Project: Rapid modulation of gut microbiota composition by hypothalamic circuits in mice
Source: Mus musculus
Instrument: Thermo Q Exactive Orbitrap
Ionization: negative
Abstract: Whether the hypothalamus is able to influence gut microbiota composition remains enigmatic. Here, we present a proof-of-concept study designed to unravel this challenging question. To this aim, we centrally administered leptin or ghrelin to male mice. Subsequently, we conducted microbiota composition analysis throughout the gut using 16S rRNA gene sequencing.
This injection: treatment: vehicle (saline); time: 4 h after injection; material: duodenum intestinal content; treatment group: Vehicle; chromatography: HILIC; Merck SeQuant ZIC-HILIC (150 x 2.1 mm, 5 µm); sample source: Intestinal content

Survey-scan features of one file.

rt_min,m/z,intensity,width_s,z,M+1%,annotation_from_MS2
0.57,86.000,1.4e6,26,-,-,
0.68,91.004,7.0e7,29,-,-,
0.73,68.996,1.0e6,23,-,-,
0.78,86.000,1.1e6,10,-,-,
0.84,465.305,3.3e7,10,-,-,
0.89,327.233,2.7e6,13,-,-,
0.89,303.233,1.1e6,10,-,-,
0.95,313.239,1.3e7,10,-,-,C18H33O4-
0.95,311.223,5.2e6,17,-,-,
0.95,399.276,4.0e6,13,-,-,
0.95,389.247,1.5e6,13,1,22,
0.95,423.276,1.4e6,13,-,-,
0.95,279.233,1.0e6,13,-,-,
1.01,91.004,9.1e7,20,-,-,
1.01,112.987,1.3e7,10,-,-,
1.01,453.286,4.4e6,10,-,-,cholic acid; C24H40O5 [M+HCOO]-
1.01,128.037,2.5e6,10,-,-,
1.06,498.290,4.6e7,13,1,29,
1.06,512.269,3.4e7,10,1,29,C26H42NO7S-
1.06,149.996,1.2e7,33,1,6,
1.06,277.123,2.3e6,13,1,12,
1.12,61.988,5.5e6,10,-,-,
1.12,313.099,1.6e6,17,1,12,
1.12,235.026,1.3e6,13,-,-,
1.12,331.122,9.8e5,10,1,16,C15H23O6S-
1.17,340.119,2.6e6,16,1,12,
1.17,148.045,1.2e6,10,-,-,
1.17,315.127,1.1e6,13,-,-,
1.28,182.990,1.7e8,13,1,3,
1.28,228.995,9.5e7,16,1,4,
1.28,61.988,1.3e7,17,-,-,
1.28,514.284,8.4e6,13,1,28,
1.28,132.993,3.3e6,13,-,-,
1.28,437.291,1.7e6,10,-,-,C25H41O6-
1.28,166.995,1.4e6,13,-,-,
1.28,125.930,1.2e6,16,-,-,
1.34,117.057,8.3e7,10,-,-,
1.34,129.057,6.6e7,10,1,7,
1.34,172.099,2.2e7,13,-,-,
1.34,131.073,9.6e6,13,-,-,
1.34,83.026,3.8e6,10,-,-,
1.34,187.098,2.7e6,10,-,-,
1.34,285.171,1.5e6,10,-,-,
1.34,373.260,1.2e6,10,-,-,
1.34,96.961,1.1e6,13,-,-,
1.39,91.004,7.2e7,32,-,-,
1.39,103.041,8.5e6,10,1,4,
1.39,158.083,3.8e6,10,-,-,
1.39,375.275,1.6e6,13,-,-,
1.45,222.027,7.1e7,9,-,-,C7H12NO3S2-
1.45,190.055,1.6e7,9,-,-,
1.50,112.987,1.9e8,13,1,2,
1.50,465.304,2.4e7,9,-,-,
1.50,68.996,1.1e7,13,-,-,
1.50,135.031,1.0e7,13,-,-,
1.50,89.023,6.9e6,16,-,-,
1.50,91.029,6.2e6,13,-,-,
1.50,178.052,4.7e6,13,-,-,
1.50,124.956,3.7e6,13,-,-,
1.50,230.997,3.5e6,13,-,-,
1.50,230.013,3.1e6,13,-,-,
1.50,277.123,2.0e6,13,-,-,
1.55,385.224,2.9e7,10,-,-,
1.55,135.972,2.6e7,16,1,2,
1.55,130.052,2.2e7,10,-,-,
1.55,217.066,1.0e7,13,-,-,C8H13N2O3S-
1.55,131.036,7.2e6,10,-,-,
1.55,129.021,2.9e6,26,-,-,
1.55,453.286,1.6e6,9,-,-,
1.60,273.020,1.4e7,16,1,6,
1.60,162.024,5.3e6,13,-,-,
1.60,115.041,3.3e6,16,-,-,
1.60,147.068,3.1e6,13,-,-,
1.60,89.028,2.5e6,16,-,-,
1.60,255.010,2.4e6,16,-,-,
1.60,363.018,1.4e6,10,-,-,
1.66,89.025,3.5e8,16,-,-,
1.66,337.039,6.9e6,13,-,-,
1.66,160.063,2.8e6,10,-,-,
1.66,219.015,2.7e6,13,-,-,
1.66,260.023,2.1e6,13,-,-,
1.66,263.041,2.0e6,10,-,-,
1.66,736.520,1.2e6,13,1,44,
1.71,321.044,5.6e7,13,1,16,
1.71,218.104,4.3e7,13,1,9,
1.71,254.080,6.1e6,13,-,-,
1.71,163.026,5.7e6,10,-,-,
1.71,281.099,4.5e6,13,-,-,
1.71,333.008,2.9e6,10,1,14,C15H9O7S-
1.71,256.077,1.7e6,13,-,-,
1.77,173.010,5.0e6,13,-,-,C6H5O6-
1.77,295.067,2.1e6,20,-,-,
1.77,126.937,1.3e6,52,-,-,
1.77,145.015,1.0e6,13,-,-,
1.82,115.005,1.3e7,13,-,-,
1.82,259.130,6.0e6,13,-,-,
1.82,192.034,2.7e6,13,1,6,
1.82,71.014,1.3e6,13,-,-,
1.82,99.010,1.3e6,16,-,-,
1.82,273.038,1.2e6,16,-,-,
1.88,247.028,4.3e6,13,-,-,
1.88,61.988,3.6e6,20,-,-,
1.88,274.039,2.1e6,13,-,-,
1.88,293.016,1.3e6,13,-,-,
1.88,346.170,1.3e6,13,-,-,
1.88,462.286,1.2e6,13,-,-,
1.88,338.042,1.0e6,13,-,-,
1.93,117.021,6.1e8,10,1,5,
1.93,111.021,1.7e7,13,-,-,
1.93,514.284,7.9e6,16,1,29,
1.93,482.294,6.1e6,13,1,24,
1.93,512.268,5.8e6,13,1,26,C26H42NO7S-
1.93,478.263,3.4e6,13,1,31,
1.93,425.091,2.3e6,13,-,-,
1.93,175.026,1.7e6,20,-,-,
1.93,267.027,1.4e6,20,-,-,
1.93,366.102,1.4e6,10,-,-,
1.93,480.279,1.3e6,10,1,29,
1.93,360.185,1.3e6,10,-,-,
1.93,178.881,1.0e6,13,-,-,
2.04,264.018,9.5e6,13,-,-,
2.04,323.062,6.5e6,13,1,12,
2.04,75.009,2.1e6,10,-,-,
2.04,235.065,1.4e6,13,-,-,
2.09,241.013,9.9e7,10,1,8,
2.09,173.010,7.8e7,13,1,7,
2.09,91.004,7.2e7,39,-,-,
2.09,219.015,5.0e7,13,1,8,
2.09,143.000,3.8e7,13,1,6,
2.09,205.036,3.2e7,13,1,8,C7H9O7-
2.09,251.041,2.7e7,13,1,8,
2.09,295.067,2.6e7,13,1,11,
2.09,263.041,1.5e7,13,-,-,
2.09,268.031,1.4e7,13,1,7,
2.09,112.989,7.8e6,13,-,-,
2.09,99.010,6.9e6,20,1,4,
2.09,129.021,6.8e6,13,-,-,
2.09,208.986,6.2e6,13,1,8,
2.09,145.015,5.6e6,13,-,-,
2.09,111.010,3.1e6,13,-,-,
2.09,319.028,2.7e6,13,1,9,
2.09,236.005,2.2e6,13,-,-,
2.09,116.037,1.7e6,13,-,-,
2.09,332.979,1.7e6,13,-,-,
2.09,85.030,1.6e6,13,-,-,
2.09,249.025,1.3e6,16,-,-,
2.09,334.976,9.9e5,10,-,-,
2.15,75.009,1.8e6,17,-,-,
2.15,532.244,1.3e6,16,-,-,
2.15,367.088,1.0e6,13,-,-,
2.20,161.047,6.3e6,13,1,7,C6H9O5-
2.20,865.506,1.3e6,13,1,55,
2.20,374.165,1.2e6,17,-,-,
2.26,89.025,5.4e7,30,-,-,
2.26,491.228,1.0e6,13,-,-,
2.26,778.571,9.9e5,13,-,-,
2.31,61.988,2.0e6,13,-,-,
2.31,188.003,2.0e6,13,-,-,
2.31,71.014,1.7e6,16,-,-,
2.37,160.063,1.5e7,10,1,6,
2.37,179.039,1.2e7,10,1,6,
2.37,817.504,4.1e6,13,1,49,
2.37,232.065,2.6e6,16,1,7,
2.37,387.203,1.9e6,16,1,23,
2.37,276.072,1.4e6,10,-,-,
2.37,253.018,1.4e6,13,-,-,
2.37,295.049,1.1e6,10,-,-,
2.42,115.005,1.4e8,13,1,4,
2.42,231.015,4.3e7,13,1,9,
2.42,161.010,4.4e6,13,1,6,
2.42,429.213,1.2e6,16,1,18,
2.48,91.004,6.8e7,30,-,-,
2.48,196.977,3.0e7,13,1,5,
2.48,68.996,9.9e5,33,-,-,
2.53,343.163,4.2e6,13,1,15,
2.53,406.158,2.0e6,13,-,-,
2.53,379.139,1.3e6,13,-,-,
2.53,297.084,1.3e6,10,-,-,
2.59,510.253,1.5e7,10,1,29,
2.59,237.081,7.0e6,13,1,10,C9H17O5S-
2.59,87.009,5.0e6,13,-,-,
2.59,415.198,2.6e6,13,1,22,
2.59,262.003,1.8e6,13,1,10,
2.59,554.317,1.6e6,13,1,31,
2.59,217.018,1.4e6,10,-,-,
2.59,90.028,1.4e6,16,-,-,
2.59,145.052,1.3e6,13,-,-,
2.59,751.532,1.2e6,10,1,45,
2.59,150.982,1.1e6,23,-,-,
2.59,538.320,1.0e6,13,1,32,
2.64,496.274,8.6e7,13,1,30,
2.64,273.007,3.4e7,13,1,10,
2.64,61.988,1.1e7,16,-,-,
2.64,242.997,6.4e6,13,1,9,
2.64,515.268,5.8e6,10,1,24,
2.64,494.258,5.8e6,13,1,33,
2.64,155.000,5.1e6,13,1,6,
2.64,364.180,5.0e6,13,1,16,
2.64,126.937,4.7e6,16,1,3,
2.64,769.506,4.7e6,10,1,42,
2.64,80.975,3.9e6,13,-,-,
2.64,187.073,3.1e6,10,-,-,
2.64,771.521,2.6e6,13,1,45,
2.64,393.065,2.2e6,13,1,17,
2.64,223.065,2.1e6,13,-,-,
2.64,392.139,1.9e6,16,1,16,
2.64,128.019,1.8e6,10,-,-,
2.64,723.499,1.8e6,10,1,46,
2.64,727.530,1.5e6,10,1,46,
2.64,168.068,1.4e6,10,-,-,
2.64,193.051,1.3e6,10,-,-,
2.64,226.997,1.2e6,33,1,7,
2.64,352.122,1.1e6,13,1,15,
2.64,165.024,9.7e5,16,-,-,
2.70,84.952,1.4e6,10,-,-,
2.75,89.025,2.7e7,13,1,4,
2.75,464.302,2.4e6,13,1,29,
2.80,128.037,4.5e7,20,1,4,
2.80,182.047,5.3e6,16,1,8,
2.80,86.000,1.1e6,26,-,-,
2.86,160.045,1.1e8,13,1,6,
2.86,206.050,4.7e6,13,-,-,
2.86,344.040,3.0e6,16,1,9,
2.86,321.095,2.4e6,10,1,16,
2.86,175.026,1.5e6,13,-,-,
2.86,261.007,1.1e6,13,-,-,
2.86,699.499,1.0e6,23,-,-,
2.86,215.104,9.8e5,13,-,-,
2.91,164.052,5.6e6,13,1,3,
2.91,119.036,3.4e6,17,1,4,
2.91,481.208,2.7e6,13,1,30,
2.91,427.107,1.8e6,13,1,17,
2.91,68.996,9.9e5,26,-,-,
3.02,91.004,7.4e7,49,-,-,
3.02,206.046,6.1e6,10,1,11,
3.02,165.024,2.3e6,29,1,7,
3.02,159.031,1.2e6,10,-,-,
3.19,126.906,2.2e7,13,-,-,
3.24,110.977,5.5e7,20,1,1,
3.24,172.911,1.2e6,10,-,-,
3.30,512.269,4.3e8,13,1,30,C26H42NO7S-
3.30,196.977,1.2e7,13,-,-,
3.30,333.008,3.7e6,10,1,17,
3.30,261.007,1.8e6,13,-,-,
3.30,128.071,1.7e6,13,-,-,
3.35,498.290,9.9e7,13,1,29,
3.35,496.274,2.1e7,13,1,28,
3.35,510.253,5.7e6,13,1,31,
3.35,388.144,2.3e6,13,-,-,
3.35,512.301,1.4e6,16,1,53,
3.35,545.277,1.2e6,13,-,-,
3.35,320.117,1.1e6,13,-,-,
3.35,528.263,1.1e6,13,-,-,
3.40,61.988,1.3e7,13,-,-,
3.40,189.041,4.8e6,13,1,6,
3.40,155.000,3.0e6,19,1,9,
3.40,119.036,2.9e6,23,1,4,
3.40,365.070,1.3e6,13,-,-,
3.40,128.934,1.1e6,39,-,-,
3.40,214.019,9.7e5,13,-,-,
3.40,247.003,9.6e5,13,-,-,
3.46,381.102,1.6e7,20,1,18,
3.46,128.037,2.4e6,19,-,-,
3.46,210.008,1.6e6,13,1,5,
3.46,695.468,9.9e5,23,1,40,
3.46,68.996,9.6e5,36,-,-,
3.51,188.057,3.0e7,13,1,8,
3.51,185.023,5.7e6,16,1,6,
3.51,160.045,2.9e6,29,1,7,
3.51,92.008,1.7e6,16,-,-,
3.51,687.356,1.2e6,13,1,33,
3.57,146.047,1.1e7,16,1,5,
3.57,195.052,6.8e6,17,1,6,
3.57,61.988,4.5e6,16,-,-,
3.57,149.047,2.7e6,33,1,6,
3.62,671.466,1.3e6,33,1,38,
3.62,296.081,1.0e6,20,1,12,
3.67,146.029,2.8e7,16,-,-,
3.67,212.042,2.3e6,23,1,5,
3.67,148.025,1.1e6,16,1,6,
3.73,61.988,1.5e7,13,-,-,
3.73,132.869,1.7e6,20,-,-,
3.73,150.036,1.2e6,20,-,-,
3.79,91.004,7.2e7,33,-,-,
3.89,147.031,3.7e6,26,1,6,
4.00,397.097,3.1e6,23,1,18,
4.00,61.988,1.5e6,19,-,-,
4.06,499.293,2.2e7,39,1,10,
4.06,500.284,1.8e6,39,1,47,
4.11,91.004,7.0e7,16,-,-,
4.27,512.269,4.1e7,19,1,29,C26H42NO7S-
4.33,89.025,1.8e7,23,-,-,
4.33,212.003,1.9e6,13,1,8,
4.38,312.095,6.5e6,16,1,11,
4.38,496.274,2.8e6,23,1,30,
4.38,515.267,1.4e6,13,1,23,
4.38,103.005,1.0e6,19,-,-,
4.38,86.000,1.0e6,19,-,-,
4.44,91.004,7.7e7,32,1,2,
4.44,254.982,5.2e6,16,1,6,C6H7O9S-
4.44,128.037,1.4e6,22,-,-,
4.49,174.042,5.5e6,16,1,6,
4.49,279.995,1.0e6,19,1,6,
4.49,554.317,1.0e6,16,1,31,
4.54,135.033,1.5e8,16,1,5,
4.54,181.038,4.4e6,16,1,6,
4.54,136.030,2.2e6,16,1,5,
4.54,745.504,1.4e6,19,1,42,
4.54,773.537,1.2e6,19,1,50,
4.54,271.070,1.2e6,10,-,-,
4.54,171.009,1.1e6,19,-,-,
4.65,747.519,3.6e6,22,1,45,PG 34:1; C40H77O10P [M-H]-
4.70,89.025,1.2e7,39,-,-,
4.70,146.029,8.1e6,42,-,-,
4.70,149.047,3.1e6,32,1,6,
4.70,117.021,2.6e6,10,-,-,
4.70,255.072,1.7e6,19,1,8,
4.70,183.993,1.5e6,296,-,-,
4.70,296.081,1.2e6,23,1,9,
4.70,131.036,1.0e6,26,1,6,
4.75,105.021,1.7e7,45,1,4,
4.75,61.988,5.0e6,16,-,-,
4.75,212.042,1.7e6,26,1,5,
4.81,187.073,3.3e6,16,1,8,
4.81,155.000,2.1e6,29,1,6,
4.81,126.937,1.5e6,35,1,2,
4.86,147.031,2.3e6,23,1,6,
4.92,173.010,1.3e7,49,1,6,
4.92,185.023,1.0e7,23,1,5,
4.92,195.052,6.9e6,36,1,7,
4.92,226.997,5.0e6,16,1,14,
4.92,404.193,1.8e6,13,1,19,
4.92,86.000,1.4e6,55,-,-,
4.92,132.869,1.1e6,20,-,-,
4.92,245.114,1.1e6,16,1,8,
4.92,254.015,1.0e6,23,1,7,
4.97,117.021,2.4e6,58,-,-,
5.03,279.039,1.4e7,13,1,9,
5.03,306.058,6.4e6,16,1,9,
5.03,134.019,2.8e6,10,-,-,
5.08,289.068,3.3e7,16,1,11,
5.08,243.062,2.1e7,13,1,9,
5.08,349.089,3.4e6,13,1,14,
5.08,758.357,2.2e6,23,1,41,
5.08,257.053,1.2e6,16,1,8,
5.13,133.016,1.5e8,26,1,5,
5.13,151.027,1.3e8,16,1,5,
5.13,377.084,7.7e6,13,1,14,
5.13,395.096,7.3e6,13,1,13,
5.13,115.005,4.1e6,29,1,4,
5.13,303.060,3.9e6,13,1,10,
5.13,152.024,1.8e6,16,1,5,
5.13,285.048,1.2e6,16,-,-,
5.19,666.319,2.6e6,19,1,35,
5.19,133.021,1.1e6,26,-,-,
5.30,129.021,1.9e6,39,1,6,
5.30,68.996,1.0e6,32,-,-,
5.40,61.988,1.8e6,39,-,-,
5.46,145.015,3.4e6,13,1,5,
5.51,128.037,1.4e6,19,-,-,
5.78,514.285,1.4e8,29,1,30,
5.83,128.037,1.4e6,20,-,-,
5.83,357.080,1.0e6,13,-,-,
5.89,500.268,1.0e6,10,-,-,
6.00,512.269,8.5e7,16,1,30,C26H42NO7S-
6.00,61.988,1.2e6,26,-,-,
6.05,91.004,9.2e7,29,1,2,
6.05,312.999,2.7e6,16,1,7,
6.05,510.253,1.9e6,13,1,28,
6.05,487.237,1.7e6,10,-,-,
6.05,117.021,1.6e6,26,-,-,
6.11,133.016,7.8e7,16,1,4,
6.11,105.020,2.4e6,16,1,3,
6.11,115.005,2.2e6,16,-,-,
6.11,173.010,1.7e6,20,1,7,
6.16,89.025,8.0e6,65,-,-,
6.16,203.068,4.0e6,13,1,9,
6.16,226.997,1.2e6,16,1,6,
6.22,128.037,1.6e6,23,-,-,
6.22,199.039,1.4e6,13,-,-,
6.22,247.094,1.3e6,13,-,-,C9H15N2O6-
6.22,417.119,1.2e6,10,-,-,
6.22,555.274,1.1e6,13,1,31,
6.27,209.067,8.3e6,13,1,8,
6.33,91.004,9.2e7,33,1,0,
6.33,89.025,6.9e6,10,-,-,
6.38,61.988,1.3e6,20,-,-,
6.43,514.285,1.3e8,26,1,30,
6.43,517.284,1.1e6,23,1,20,
6.66,766.542,2.0e6,13,1,49,
6.82,742.541,1.7e6,13,1,47,
6.93,514.285,3.5e8,16,1,31,
6.93,128.574,1.4e6,16,-,-,
6.98,61.988,1.3e6,26,-,-,
7.04,89.025,8.0e6,20,-,-,
7.04,228.010,3.2e6,10,2,19,
7.04,512.268,2.8e6,13,1,29,C26H42NO7S-
7.09,537.197,1.7e6,10,-,-,
7.09,528.263,9.6e5,13,-,-,
7.15,173.010,4.1e6,49,1,7,
